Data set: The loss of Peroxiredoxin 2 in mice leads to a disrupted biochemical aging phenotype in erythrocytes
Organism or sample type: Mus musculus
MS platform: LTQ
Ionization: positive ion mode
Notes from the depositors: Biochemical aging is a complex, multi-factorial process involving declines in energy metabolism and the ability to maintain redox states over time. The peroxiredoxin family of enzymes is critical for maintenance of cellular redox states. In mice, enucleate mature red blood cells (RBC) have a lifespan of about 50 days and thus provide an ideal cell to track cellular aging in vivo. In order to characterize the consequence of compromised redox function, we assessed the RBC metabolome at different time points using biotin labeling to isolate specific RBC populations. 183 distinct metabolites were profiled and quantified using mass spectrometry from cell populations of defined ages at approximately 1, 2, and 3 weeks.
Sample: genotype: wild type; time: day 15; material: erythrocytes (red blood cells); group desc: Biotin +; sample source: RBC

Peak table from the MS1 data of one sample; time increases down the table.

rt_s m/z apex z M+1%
231 139.1 1.8e4 - -
231 811.0 1.6e4 - -
231 458.2 8.1e3 - -
232 243.1 1.5e4 - -
232 467.3 2.3e4 - -
232 311.2 1.2e4 - -
233 467.9 1.0e4 - -
233 228.1 2.8e4 - -
233 474.2 1.3e4 - -
234 272.1 1.4e4 - -
234 336.3 9.0e3 - -
234 328.8 7.7e3 - -
234 408.2 9.0e3 - -
234 376.1 8.9e3 - -
234 370.2 7.6e3 - -
234 164.1 4.5e4 - -
234 412.0 2.7e4 - -
234 430.9 8.5e3 - -
234 812.0 8.2e3 1 57
235 306.1 1.3e4 - -
235 317.2 1.2e4 - -
235 416.6 1.1e4 - -
235 211.1 3.4e4 - -
235 242.1 2.9e4 - -
235 489.3 1.7e4 - -
235 489.8 1.4e4 1 13
235 346.1 1.3e4 - -
235 436.2 1.2e4 - -
235 375.3 8.9e3 - -
235 481.0 7.4e3 - -
236 496.3 1.5e4 - -
236 244.1 2.3e4 - -
236 305.0 1.2e4 - -
236 427.1 8.2e3 - -
236 303.1 2.9e4 - -
236 326.2 2.0e4 - -
236 304.1 1.8e4 - -
236 322.1 1.4e4 - -
236 413.3 1.0e4 - -
236 422.1 8.5e3 - -
237 319.0 5.6e4 - -
237 302.1 4.9e4 - -
237 320.0 4.3e4 - -
237 321.0 3.4e4 - -
237 301.1 3.4e4 - -
237 318.2 2.4e4 - -
237 263.1 1.1e4 - -
237 300.1 1.5e4 - -
237 261.1 9.2e3 - -
238 411.1 4.7e4 - -
238 222.0 3.3e4 - -
238 133.1 2.2e4 - -
238 412.8 1.3e4 - -
238 502.8 1.1e4 - -
238 172.3 5.7e4 - -
238 227.1 4.0e4 - -
238 191.1 2.4e4 - -
238 511.3 2.1e4 1 32
238 238.0 1.5e4 - -
238 186.1 6.8e4 - -
238 471.0 6.7e4 1 30
238 221.2 2.3e4 - -
238 518.3 1.7e4 1 40
238 453.7 1.6e4 - -
238 250.1 1.4e4 - -
239 377.2 1.0e4 - -
239 277.1 9.3e3 - -
240 333.1 2.1e4 - -
240 338.2 1.0e4 - -
240 156.2 9.1e3 - -
240 533.3 2.9e4 1 20
240 230.1 2.3e4 - -
240 332.2 1.2e4 - -
240 535.8 8.2e3 - -
241 331.1 2.1e4 - -
241 540.3 1.4e4 - -
241 810.5 1.1e4 - -
241 475.8 9.9e3 1 43
241 248.1 1.8e4 - -
241 426.1 1.5e4 - -
242 347.2 7.9e3 - -
242 253.1 1.2e4 - -
243 555.5 2.7e4 - -
243 312.2 1.5e4 - -
243 562.1 1.0e4 - -
244 650.2 1.3e4 1 50
244 409.4 1.2e4 - -
244 254.1 3.6e4 - -
244 811.0 1.3e4 - -
244 454.8 8.3e3 - -
244 329.2 2.2e4 - -
244 268.1 1.8e4 - -
244 578.1 1.1e4 - -
245 577.4 2.5e4 - -
245 584.4 1.1e4 - -
246 346.2 9.3e3 - -
246 356.2 3.9e4 1 27
246 155.1 3.0e4 - -
246 363.1 8.4e3 - -
247 128.2 1.2e4 - -
